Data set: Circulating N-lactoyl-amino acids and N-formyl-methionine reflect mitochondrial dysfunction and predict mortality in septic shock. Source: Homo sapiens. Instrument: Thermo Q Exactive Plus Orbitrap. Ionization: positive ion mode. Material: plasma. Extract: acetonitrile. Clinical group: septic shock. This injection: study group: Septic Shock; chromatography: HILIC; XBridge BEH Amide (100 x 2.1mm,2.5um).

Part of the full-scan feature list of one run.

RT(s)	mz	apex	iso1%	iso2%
245	305.186	1.5e5	-	-
245	221.092	1.3e5	-	-
245	314.149	1.1e5	-	-
245	160.076	1.0e5	-	-
245	378.240	8.3e4	-	-
245	290.035	7.1e4	-	-
245	599.524	5.7e4	-	-
245	643.692	4.5e4	-	-
246	126.012	1.1e6	-	-
246	260.047	7.7e5	-	-
246	297.005	4.5e5	-	-
246	453.151	4.0e5	37	-
246	317.103	2.8e5	-	-
246	74.024	2.0e5	-	-
246	121.065	1.8e5	-	-
246	200.140	1.7e5	-	-
246	125.004	1.7e5	-	-
246	359.112	1.4e5	-	-
246	307.144	1.3e5	-	-
246	156.102	1.1e5	-	-
246	218.092	1.1e5	-	-
246	758.569	9.9e4	-	-
246	607.312	9.9e4	-	-
246	501.198	8.9e4	-	-
246	162.113	8.7e4	-	-
246	568.077	8.5e4	-	-
246	593.091	8.3e4	-	-
246	97.040	8.0e4	-	-
246	370.117	7.2e4	-	-
246	363.155	6.8e4	-	-
246	116.082	6.7e4	-	-
246	478.216	6.7e4	-	-
246	244.050	6.3e4	-	-
246	457.161	5.5e4	-	-
247	91.054	8.6e5	6	-
247	190.086	7.8e5	-	-
247	121.078	5.2e5	-	-
247	890.015	4.8e5	39	35
247	287.160	4.5e5	-	-
247	207.113	4.1e5	-	-
